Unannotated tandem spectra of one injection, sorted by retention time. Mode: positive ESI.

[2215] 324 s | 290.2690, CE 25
-----
102.105=85
108.902=77
242.249=187
290.268=999
-----

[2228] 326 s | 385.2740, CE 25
-----
79.055=598
81.071=500
91.055=667
93.071=724
95.086=493
105.070=425
107.086=292
117.071=376
119.086=446
121.102=202
129.071=183
131.086=377
133.102=256
385.273=999
-----

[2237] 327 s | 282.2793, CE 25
-----
88.007=232
97.102=223
191.180=178
214.006=225
247.242=226
265.253=231
282.279=999
-----

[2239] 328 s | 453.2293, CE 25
-----
102.128=999
175.204=32
184.169=36
262.253=31
-----

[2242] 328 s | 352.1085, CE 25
-----
82.948=34
102.128=999
171.885=41
-----

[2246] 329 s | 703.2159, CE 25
-----
167.055=760
217.032=956
217.101=872
300.065=999
355.069=951
357.751=807
-----

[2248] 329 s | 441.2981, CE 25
-----
97.483=212
306.166=180
441.296=999
-----

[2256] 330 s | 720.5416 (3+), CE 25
-----
87.045=352
97.483=391
99.081=291
101.097=240
108.086=295
115.076=556
117.091=999
157.123=339
175.133=887
233.174=562
367.273=217
970.946=207
1880.642=266
1906.421=261
-----

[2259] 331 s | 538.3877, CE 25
-----
118.976=211
179.217=168
397.367=999
491.479=194
-----

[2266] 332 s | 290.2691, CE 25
-----
90.977=93
91.981=49
122.082=95
222.879=57
242.248=190
269.819=58
290.268=999
-----

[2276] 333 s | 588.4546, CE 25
-----
102.128=999
182.072=86
284.294=269
373.678=85
451.773=110
470.808=92
-----

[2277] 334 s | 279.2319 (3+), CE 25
-----
80.949=999
81.071=114
90.978=86
95.086=113
97.484=157
107.086=76
121.101=126
123.118=93
147.117=75
149.023=170
243.212=92
261.221=194
279.232=869
391.596=80
-----

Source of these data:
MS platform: Thermo Q Exactive Orbitrap
Method: positive ion mode
Run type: pooled QC
Run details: sample source: Renal cancer cells (RCC4) Factor Value[Ion; chromatography: Reversed phase; ACQUITY UPLC CSH C18 (150 x 2.1mm,1.7um); material: Renal cancer cells (RCC4)
Data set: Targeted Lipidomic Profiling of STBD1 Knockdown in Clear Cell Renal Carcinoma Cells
